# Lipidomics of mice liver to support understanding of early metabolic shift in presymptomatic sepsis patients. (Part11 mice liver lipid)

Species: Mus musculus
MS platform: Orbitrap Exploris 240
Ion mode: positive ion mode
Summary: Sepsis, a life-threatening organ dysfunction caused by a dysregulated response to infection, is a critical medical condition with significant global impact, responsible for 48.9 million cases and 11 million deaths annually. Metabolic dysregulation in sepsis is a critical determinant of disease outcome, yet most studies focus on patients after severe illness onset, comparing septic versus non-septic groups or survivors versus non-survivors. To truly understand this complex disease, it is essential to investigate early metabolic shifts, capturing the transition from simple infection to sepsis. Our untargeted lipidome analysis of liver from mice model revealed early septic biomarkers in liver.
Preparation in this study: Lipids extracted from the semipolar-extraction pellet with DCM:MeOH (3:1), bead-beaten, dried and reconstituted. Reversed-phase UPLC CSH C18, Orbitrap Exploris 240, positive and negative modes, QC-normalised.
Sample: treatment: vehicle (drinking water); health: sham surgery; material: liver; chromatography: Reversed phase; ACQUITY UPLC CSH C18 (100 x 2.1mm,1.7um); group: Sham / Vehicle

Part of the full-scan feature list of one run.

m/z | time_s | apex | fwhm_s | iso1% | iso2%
266.999 | 627 | 8.5e5 | 5 | - | -
1039.315 | 628 | 2.1e6 | 14 | - | -
983.265 | 628 | 1.5e6 | 8 | - | -
627.534 | 628 | 1.4e6 | 8 | - | -
249.826 | 628 | 1.4e6 | 11 | - | -
250.068 | 628 | 1.0e6 | 7 | - | -
249.818 | 628 | 9.9e5 | 8 | - | -
250.325 | 628 | 9.7e5 | 11 | - | -
609.527 | 628 | 9.0e5 | 5 | - | -
791.539 | 628 | 4.6e6 | 13 | - | -
268.978 | 628 | 3.8e6 | 10 | - | -
1000.112 | 628 | 2.7e6 | 10 | - | -
999.115 | 628 | 2.7e6 | 11 | - | -
739.552 | 628 | 2.4e6 | 9 | - | -
429.089 | 628 | 1.5e6 | 11 | - | -
812.517 | 628 | 1.2e6 | 16 | 68 | -
227.452 | 628 | 1.0e6 | 10 | - | -
361.026 | 628 | 8.8e5 | 11 | - | -
203.086 | 629 | 4.2e6 | 10 | - | -
967.252 | 629 | 1.5e6 | 12 | - | -
360.029 | 629 | 1.3e6 | 10 | - | -
772.566 | 629 | 1.2e6 | 10 | - | -
281.051 | 629 | 9.5e5 | 14 | - | -
765.577 | 630 | 2.6e6 | 9 | - | -
1000.463 | 630 | 2.1e6 | 11 | - | -
999.076 | 630 | 1.5e6 | 9 | - | -
807.509 | 630 | 1.3e6 | 11 | - | -
357.067 | 630 | 1.3e6 | 10 | - | -
1171.801 | 630 | 7.1e5 | 5 | - | -
248.059 | 630 | 6.6e5 | 4 | - | -
1024.304 | 630 | 2.6e6 | 9 | - | -
744.553 | 631 | 3.5e6 | 14 | 54 | -
750.558 | 631 | 1.9e6 | 10 | - | -
1012.304 | 631 | 1.8e6 | 10 | 94 | 103
748.585 | 631 | 1.4e6 | 10 | - | -
1100.266 | 632 | 1.3e6 | 8 | - | -
809.587 | 632 | 1.1e6 | 5 | - | -
628.194 | 632 | 5.7e5 | 8 | - | -
764.575 | 632 | 3.0e6 | 10 | - | -
1398.993 | 632 | 1.1e6 | 5 | - | -
782.568 | 632 | 9.1e5 | 6 | - | -
1342.928 | 632 | 5.8e5 | 4 | - | -
341.017 | 632 | 5.5e5 | 5 | - | -
982.312 | 632 | 5.4e5 | 7 | - | -
707.498 | 633 | 1.1e6 | 10 | - | -
796.621 | 633 | 7.9e5 | 5 | - | -
371.241 | 633 | 5.9e5 | 4 | - | -
701.410 | 634 | 3.7e6 | 8 | 48 | -
820.622 | 634 | 7.5e5 | 11 | - | -
853.509 | 634 | 6.7e5 | 5 | - | -
1102.266 | 634 | 1.2e6 | 9 | 71 | -
954.279 | 635 | 5.9e5 | 6 | - | -
1075.233 | 635 | 5.1e5 | 5 | - | -
1049.200 | 636 | 1.0e6 | 12 | - | -
703.413 | 636 | 4.3e5 | 5 | - | -
955.281 | 636 | 6.2e5 | 8 | - | -
684.203 | 636 | 5.0e5 | 7 | - | -
797.625 | 636 | 4.3e5 | 7 | - | -
1104.264 | 636 | 3.4e5 | 6 | - | -
1073.235 | 637 | 8.5e5 | 7 | - | -
949.199 | 637 | 5.7e5 | 9 | 84 | -
759.572 | 638 | 4.8e5 | 3 | - | -
784.583 | 638 | 4.5e5 | 5 | - | -
1011.251 | 640 | 3.2e5 | 10 | - | -
1040.305 | 641 | 1.0e6 | 7 | 99 | 85
824.616 | 641 | 9.8e5 | 16 | - | -
951.199 | 641 | 3.8e5 | 8 | - | -
1012.262 | 641 | 1.8e6 | 11 | 95 | 87
790.611 | 641 | 5.9e5 | 15 | - | -
540.535 | 641 | 5.8e5 | 11 | 42 | -
825.619 | 643 | 5.1e5 | 17 | - | -
758.570 | 644 | 1.5e6 | 3 | 61 | -
782.569 | 644 | 1.0e6 | 3 | 48 | -
791.614 | 644 | 3.4e5 | 13 | 28 | -
1041.329 | 649 | 4.1e5 | 14 | 96 | -
629.454 | 650 | 3.6e5 | 8 | 38 | -
613.480 | 651 | 4.4e5 | 8 | - | -
720.590 | 651 | 1.9e6 | 13 | 46 | 13
817.193 | 651 | 6.3e5 | 10 | 83 | 65
855.150 | 651 | 5.8e5 | 10 | 85 | 77
608.525 | 651 | 4.0e5 | 11 | - | -
639.496 | 652 | 4.3e6 | 9 | 43 | 10
655.470 | 652 | 3.7e6 | 9 | 44 | 17
676.588 | 652 | 7.7e5 | 9 | 56 | 15
876.266 | 652 | 7.2e5 | 11 | - | -
877.267 | 652 | 6.5e5 | 10 | 79 | -
828.506 | 652 | 3.6e5 | 11 | 47 | -
862.251 | 653 | 2.5e6 | 10 | 74 | 68
662.572 | 653 | 1.7e6 | 9 | 39 | 12
910.216 | 653 | 5.9e5 | 10 | 87 | 84
822.637 | 653 | 3.6e5 | 12 | - | -
782.570 | 654 | 4.3e6 | 3 | 50 | -
836.616 | 654 | 4.2e6 | 10 | 53 | -
806.570 | 654 | 3.9e6 | 3 | 53 | -
834.598 | 654 | 3.4e6 | 8 | 58 | -
784.583 | 654 | 1.9e6 | 3 | 38 | -
766.536 | 654 | 1.6e6 | 11 | 44 | -
1104.171 | 654 | 7.6e5 | 15 | 92 | 95
850.572 | 654 | 6.3e5 | 8 | 53 | 20
371.240 | 654 | 5.1e5 | 14 | 23 | -
1040.329 | 654 | 4.8e5 | 14 | - | -
788.518 | 654 | 4.0e5 | 13 | 48 | -
796.579 | 654 | 3.8e5 | 9 | - | -
896.570 | 654 | 3.6e5 | 13 | 64 | -
850.490 | 654 | 3.4e5 | 11 | 50 | -
732.552 | 654 | 3.3e5 | 5 | - | -
794.607 | 655 | 7.5e5 | 11 | 58 | -
1108.169 | 655 | 3.1e5 | 14 | - | -
1161.233 | 655 | 3.1e5 | 13 | 100 | 67
1132.200 | 656 | 3.6e5 | 12 | 104 | -
1088.250 | 657 | 6.1e5 | 28 | - | -
878.243 | 657 | 5.9e5 | 9 | 84 | 64
752.559 | 658 | 1.3e6 | 13 | 45 | 13
771.572 | 658 | 5.4e5 | 15 | 40 | -
776.559 | 660 | 1.2e6 | 12 | 52 | -
838.630 | 661 | 1.3e6 | 20 | 55 | 18
746.606 | 663 | 2.8e6 | 17 | 46 | 12
670.188 | 665 | 3.3e6 | 10 | 61 | 46
774.253 | 665 | 1.8e6 | 11 | 70 | 55
968.206 | 666 | 2.2e6 | 10 | 94 | 84
1089.250 | 666 | 3.7e5 | 27 | - | -
1067.132 | 666 | 3.1e5 | 24 | - | -
1087.251 | 667 | 6.1e5 | 26 | - | -
1072.234 | 667 | 2.2e6 | 24 | 91 | 83
996.236 | 667 | 4.1e5 | 11 | 93 | -
1024.268 | 668 | 3.0e5 | 9 | - | -
1100.266 | 669 | 1.9e6 | 23 | 96 | 100
800.617 | 669 | 1.6e6 | 21 | - | -
1086.249 | 669 | 6.2e5 | 27 | - | -
801.620 | 671 | 7.8e5 | 22 | 29 | -
806.569 | 671 | 4.2e5 | 14 | 50 | -
824.616 | 672 | 2.9e6 | 14 | 50 | 16
1151.305 | 672 | 3.8e5 | 12 | - | -
1149.307 | 674 | 5.7e5 | 12 | 107 | -
1148.306 | 674 | 4.9e5 | 12 | - | -
1222.324 | 677 | 4.5e5 | 13 | - | -
1223.325 | 679 | 5.2e5 | 13 | 106 | 73
852.250 | 679 | 4.0e5 | 42 | - | -
778.576 | 679 | 3.1e5 | 27 | 70 | -
850.251 | 680 | 6.1e5 | 54 | - | -
876.267 | 681 | 7.3e5 | 12 | - | -
862.251 | 682 | 4.0e6 | 12 | 79 | 69
878.267 | 682 | 5.1e5 | 13 | - | -
860.236 | 683 | 3.7e5 | 11 | 76 | -
712.289 | 683 | 4.4e6 | 10 | 65 | 47
817.193 | 683 | 1.3e6 | 11 | - | -
818.194 | 683 | 1.1e6 | 11 | 79 | 47
877.268 | 683 | 5.5e5 | 12 | - | -
855.149 | 685 | 2.3e6 | 11 | 78 | 73
1058.256 | 689 | 9.0e5 | 12 | 96 | 95
796.622 | 690 | 6.5e5 | 15 | 56 | -
1040.294 | 693 | 3.0e5 | 13 | 97 | 96
663.496 | 693 | 3.8e6 | 11 | 45 | 13
984.237 | 693 | 2.5e6 | 13 | 91 | 87
999.635 | 693 | 8.0e5 | 12 | 62 | 48
782.569 | 693 | 7.6e5 | 14 | 45 | -
700.588 | 693 | 6.6e5 | 9 | 48 | 15
679.470 | 694 | 2.7e6 | 10 | 50 | 16
686.572 | 694 | 2.1e6 | 8 | 53 | 14
1012.266 | 694 | 4.5e5 | 12 | 97 | 88
774.253 | 696 | 1.5e6 | 19 | 69 | 55
1104.266 | 698 | 5.3e5 | 17 | - | -
1100.266 | 699 | 1.3e6 | 19 | 107 | 105
1104.175 | 699 | 3.1e5 | 18 | 94 | 99
800.616 | 701 | 4.2e6 | 15 | 50 | 14
1103.265 | 701 | 8.6e5 | 19 | - | -
795.573 | 701 | 3.3e5 | 11 | - | -
1149.307 | 701 | 3.3e5 | 13 | 93 | 71
794.569 | 703 | 6.9e5 | 12 | - | -
1086.249 | 703 | 4.4e5 | 20 | - | -
1050.209 | 703 | 3.7e5 | 17 | 31 | -
770.569 | 704 | 2.6e6 | 13 | 46 | 14
1072.234 | 704 | 1.4e6 | 20 | 105 | 99
1087.249 | 705 | 4.5e5 | 19 | 95 | 68
689.512 | 708 | 1.3e6 | 15 | 45 | 14
705.486 | 708 | 1.0e6 | 14 | 51 | 17
712.588 | 708 | 6.2e5 | 14 | 58 | -
684.556 | 709 | 1.9e6 | 14 | 47 | -
960.361 | 709 | 7.9e5 | 11 | 87 | 72
1134.255 | 711 | 6.4e5 | 12 | 101 | 108
1190.316 | 711 | 3.2e5 | 12 | - | -
838.632 | 713 | 1.9e6 | 14 | 54 | 16
1191.317 | 713 | 3.9e5 | 11 | 90 | 66
1162.287 | 713 | 3.8e5 | 12 | 93 | 87
752.559 | 713 | 1.5e6 | 13 | 49 | 13
813.620 | 715 | 7.0e5 | 16 | 28 | -
1078.269 | 716 | 4.2e5 | 13 | - | -
788.269 | 718 | 1.3e6 | 10 | 78 | 58
1076.272 | 718 | 3.7e5 | 11 | - | -
862.632 | 719 | 1.8e6 | 14 | 56 | 23
1077.272 | 719 | 4.2e5 | 13 | - | -
759.637 | 719 | 1.2e6 | 14 | 48 | -
772.621 | 719 | 3.0e5 | 16 | - | -
785.653 | 720 | 1.7e6 | 14 | 50 | 14
1040.298 | 721 | 1.2e6 | 13 | 94 | 86
778.577 | 721 | 3.4e5 | 12 | 48 | -
950.201 | 722 | 3.9e5 | 12 | 91 | 76
782.569 | 723 | 1.2e6 | 14 | 53 | -
990.191 | 723 | 7.2e5 | 11 | - | -
1005.166 | 724 | 1.6e6 | 12 | 90 | 88
1027.282 | 724 | 1.3e6 | 11 | 86 | 51
992.187 | 724 | 4.5e5 | 12 | - | -
949.199 | 724 | 4.5e5 | 11 | - | -
1026.281 | 725 | 1.2e6 | 12 | - | -
937.270 | 725 | 4.6e5 | 11 | 83 | -
1011.251 | 725 | 3.9e5 | 12 | - | -
1010.250 | 725 | 3.3e5 | 12 | - | -
763.604 | 726 | 1.3e6 | 14 | 31 | 6
991.185 | 726 | 7.8e5 | 12 | - | -
1009.165 | 726 | 7.3e5 | 16 | - | -
989.187 | 726 | 6.2e5 | 11 | - | -
964.301 | 726 | 3.5e5 | 12 | - | -
993.187 | 726 | 3.0e5 | 12 | - | -
908.239 | 727 | 3.9e6 | 12 | 82 | 75
936.270 | 728 | 4.9e5 | 11 | - | -
965.302 | 728 | 3.4e5 | 12 | - | -
762.601 | 729 | 2.9e6 | 14 | - | -
1011.167 | 729 | 3.0e5 | 13 | - | -
1086.248 | 730 | 4.2e5 | 13 | 101 | 90
1010.166 | 730 | 4.1e5 | 16 | - | -
1072.233 | 731 | 1.3e6 | 13 | 102 | 94
1100.266 | 732 | 1.8e6 | 13 | 95 | 99
1148.309 | 732 | 3.0e5 | 15 | 95 | 104
1137.253 | 733 | 1.1e6 | 13 | 62 | -
610.221 | 734 | 2.0e6 | 13 | 57 | 40
1134.254 | 734 | 1.5e6 | 13 | - | -
1164.284 | 734 | 5.8e5 | 11 | - | -
740.265 | 734 | 1.0e6 | 11 | 71 | 53
1162.284 | 734 | 5.2e5 | 12 | - | -
1135.254 | 736 | 1.6e6 | 13 | 106 | -
1163.285 | 736 | 6.1e5 | 12 | - | -
1165.284 | 736 | 3.7e5 | 12 | 60 | 30
613.219 | 736 | 3.4e5 | 12 | - | -
1190.316 | 736 | 6.5e5 | 11 | 96 | -
1193.315 | 736 | 4.6e5 | 13 | 63 | 36
834.258 | 740 | 9.2e5 | 15 | 80 | -
1012.326 | 744 | 4.9e5 | 9 | - | -
589.480 | 745 | 5.6e5 | 11 | 40 | -
584.525 | 746 | 3.7e5 | 11 | 37 | -
1013.324 | 746 | 3.2e5 | 11 | 55 | -
668.263 | 747 | 3.1e6 | 11 | 55 | 42
605.454 | 747 | 3.0e5 | 14 | - | -
938.285 | 748 | 1.4e6 | 11 | 82 | 79
1011.326 | 748 | 6.3e5 | 9 | - | -
1010.325 | 748 | 5.5e5 | 11 | - | -
813.675 | 748 | 3.3e5 | 14 | - | -
639.496 | 748 | 4.0e6 | 11 | 49 | 14
655.470 | 748 | 2.7e6 | 11 | 46 | 14
811.669 | 748 | 2.3e6 | 13 | - | -
662.572 | 748 | 1.5e6 | 11 | 40 | -
892.446 | 748 | 3.7e5 | 11 | - | -
1088.251 | 748 | 3.6e5 | 11 | 69 | -
202.078 | 749 | 2.7e6 | 14 | - | -
892.390 | 749 | 8.6e5 | 12 | 72 | 55
894.181 | 749 | 7.9e5 | 12 | 50 | -
933.324 | 749 | 7.4e5 | 11 | - | -
299.062 | 749 | 7.1e5 | 12 | - | -
203.086 | 749 | 5.5e5 | 14 | - | -
268.979 | 749 | 4.1e5 | 11 | - | -
1086.249 | 749 | 3.8e5 | 14 | - | -
907.314 | 749 | 3.6e5 | 11 | - | -
1065.133 | 749 | 3.5e5 | 10 | - | -
1067.132 | 749 | 3.4e5 | 12 | 65 | -
297.083 | 749 | 3.2e5 | 20 | - | -
934.345 | 750 | 1.6e6 | 11 | 80 | 65
676.587 | 750 | 6.6e5 | 12 | - | -
948.361 | 750 | 3.9e6 | 11 | - | -
949.361 | 750 | 3.7e6 | 11 | 76 | 45
816.215 | 750 | 9.1e5 | 11 | 78 | 63
1028.176 | 750 | 3.2e5 | 7 | - | -
810.598 | 751 | 1.5e6 | 15 | 53 | -
1100.266 | 751 | 1.3e6 | 11 | 95 | 103
355.070 | 751 | 7.9e5 | 12 | - | -
1087.249 | 751 | 4.1e5 | 11 | - | -
285.010 | 751 | 4.0e5 | 9 | - | -
1050.158 | 751 | 3.4e5 | 9 | 96 | -
898.294 | 752 | 4.6e6 | 11 | 32 | 13
812.672 | 752 | 1.2e6 | 13 | - | -
815.213 | 752 | 9.7e5 | 12 | - | -
937.344 | 752 | 6.0e5 | 11 | 54 | 29
359.029 | 752 | 4.7e5 | 12 | - | -
1030.173 | 752 | 3.4e5 | 11 | - | -
677.592 | 752 | 3.3e5 | 11 | - | -
203.081 | 752 | 3.1e5 | 14 | - | -
785.653 | 752 | 9.5e5 | 13 | 63 | -
826.631 | 752 | 6.1e5 | 12 | - | -
759.570 | 752 | 3.9e5 | 9 | - | -
893.151 | 752 | 3.7e5 | 12 | - | -
1072.235 | 753 | 1.1e6 | 11 | 106 | 95
919.310 | 753 | 7.5e5 | 12 | - | -
906.314 | 753 | 5.3e5 | 9 | - | -
758.569 | 753 | 3.8e5 | 16 | - | -
918.312 | 753 | 3.8e5 | 9 | - | -
445.120 | 754 | 3.2e5 | 16 | - | -
872.569 | 754 | 3.1e5 | 16 | - | -
914.231 | 754 | 8.0e5 | 16 | 75 | 44
967.301 | 756 | 9.9e5 | 12 | 48 | 23
936.270 | 756 | 3.6e5 | 12 | - | -
937.270 | 756 | 3.6e5 | 10 | - | -
214.918 | 756 | 3.2e5 | 152 | - | -
964.301 | 758 | 1.8e6 | 12 | 84 | 81
282.905 | 760 | 4.4e5 | 153 | - | -
1031.280 | 762 | 3.3e5 | 12 | - | -
990.190 | 762 | 9.6e5 | 10 | - | -
1015.267 | 763 | 3.5e6 | 13 | - | -
1018.265 | 763 | 4.1e5 | 12 | - | -
1026.283 | 763 | 2.1e6 | 13 | 96 | 95
1007.165 | 763 | 1.7e6 | 12 | - | -
991.184 | 763 | 1.2e6 | 11 | 62 | 34
989.187 | 763 | 7.9e5 | 9 | - | -
818.280 | 765 | 1.2e6 | 12 | 75 | 59
741.195 | 765 | 1.1e6 | 11 | 67 | 54
796.585 | 765 | 8.6e5 | 13 | 61 | 22
744.194 | 766 | 3.1e5 | 11 | 50 | -
681.485 | 767 | 1.1e6 | 16 | 49 | 14
610.541 | 767 | 8.2e5 | 13 | 41 | -
615.496 | 767 | 7.7e5 | 12 | 44 | -
1011.252 | 767 | 6.9e5 | 14 | - | -
1010.252 | 767 | 6.2e5 | 12 | - | -
631.470 | 767 | 4.8e5 | 11 | 48 | 13
350.892 | 767 | 3.6e5 | 129 | - | -
660.556 | 767 | 1.8e6 | 16 | 44 | -
665.511 | 767 | 1.4e6 | 15 | 49 | 11
688.587 | 767 | 4.9e5 | 13 | 53 | 12
566.551 | 772 | 4.5e5 | 12 | 39 | -
839.635 | 773 | 1.6e6 | 18 | - | -
838.632 | 775 | 3.0e6 | 18 | - | -
864.647 | 775 | 4.8e5 | 22 | 50 | -
1016.266 | 781 | 2.1e6 | 9 | 47 | 19
1005.166 | 781 | 2.0e6 | 9 | 91 | 94
991.187 | 781 | 1.8e6 | 8 | 59 | 38
989.188 | 781 | 1.4e6 | 8 | - | -
1010.325 | 782 | 3.4e5 | 19 | 91 | 80
1026.282 | 783 | 2.2e6 | 11 | 94 | 99
990.184 | 783 | 1.6e6 | 8 | - | -
967.211 | 783 | 1.0e6 | 9 | - | -
970.209 | 783 | 7.4e5 | 10 | 58 | 35
1051.154 | 783 | 5.2e5 | 7 | - | -
877.160 | 783 | 4.6e5 | 8 | 89 | 101
1065.133 | 783 | 4.0e5 | 9 | 93 | 109
1072.234 | 784 | 2.0e6 | 8 | 103 | 94
1148.309 | 784 | 3.0e5 | 8 | 108 | -
908.238 | 785 | 3.0e6 | 7 | 91 | 77
1150.308 | 785 | 3.9e5 | 7 | - | -
638.572 | 786 | 4.3e6 | 5 | 47 | 11
652.588 | 786 | 2.7e6 | 5 | 42 | 11
575.503 | 786 | 1.1e6 | 5 | 36 | -
313.274 | 786 | 8.0e5 | 6 | - | -
677.466 | 786 | 6.7e5 | 6 | 44 | -
337.274 | 786 | 6.6e5 | 5 | - | -
1118.223 | 786 | 6.3e5 | 7 | 112 | 92
745.454 | 786 | 4.1e5 | 5 | - | -
1117.228 | 786 | 3.2e5 | 3 | - | -
741.196 | 786 | 3.1e5 | 5 | 66 | -
1192.317 | 787 | 2.1e6 | 10 | - | -
1208.002 | 787 | 2.0e6 | 5 | 87 | 33
1258.186 | 787 | 6.2e5 | 5 | - | -
593.514 | 787 | 6.0e5 | 5 | 44 | -
389.397 | 787 | 5.9e5 | 7 | - | -
666.603 | 787 | 5.7e5 | 5 | 61 | -
482.405 | 787 | 3.6e5 | 12 | - | -
1196.309 | 787 | 3.0e5 | 2 | - | -
802.284 | 787 | 2.7e6 | 4 | 77 | 54
834.257 | 787 | 2.3e6 | 4 | 66 | 67
1162.287 | 787 | 1.2e6 | 5 | 89 | 92
708.512 | 787 | 1.2e6 | 7 | - | -
1254.188 | 787 | 1.2e6 | 5 | - | -
1224.325 | 787 | 5.2e5 | 4 | - | -
1177.297 | 787 | 4.8e5 | 5 | 89 | -
810.600 | 787 | 4.7e5 | 6 | - | -
743.547 | 787 | 4.3e5 | 5 | - | -
683.483 | 787 | 3.8e5 | 4 | - | -
685.203 | 787 | 3.8e5 | 3 | - | -
1282.215 | 787 | 3.7e5 | 4 | 103 | 90
1222.325 | 787 | 3.4e5 | 3 | - | -
704.517 | 787 | 3.1e5 | 5 | - | -
760.226 | 788 | 3.5e6 | 5 | 45 | 15
998.290 | 788 | 1.9e6 | 7 | - | -
653.144 | 788 | 1.3e6 | 3 | - | -
800.270 | 788 | 9.9e5 | 3 | - | -
801.270 | 788 | 9.5e5 | 3 | - | -
1060.256 | 788 | 9.3e5 | 6 | 69 | -
1310.250 | 788 | 8.0e5 | 4 | 130 | -
797.181 | 788 | 6.2e5 | 3 | 80 | -
870.310 | 788 | 5.7e5 | 3 | 82 | 60
781.248 | 788 | 3.7e5 | 3 | - | -
651.145 | 788 | 3.3e6 | 4 | - | -
795.181 | 788 | 1.6e6 | 3 | - | -
1255.188 | 788 | 1.5e6 | 5 | 86 | -
840.648 | 789 | 1.7e6 | 8 | - | -
268.072 | 790 | 1.7e6 | 5 | - | -
1073.112 | 790 | 4.3e6 | 4 | - | -
1073.502 | 790 | 4.0e6 | 3 | - | -
1138.251 | 790 | 3.4e6 | 5 | - | -
371.101 | 790 | 3.3e6 | 5 | - | -
1075.110 | 790 | 2.5e6 | 4 | - | -
268.082 | 790 | 2.3e6 | 5 | - | -
1057.286 | 790 | 2.2e6 | 4 | - | -
268.581 | 790 | 2.2e6 | 5 | - | -
285.010 | 791 | 4.6e6 | 5 | - | -
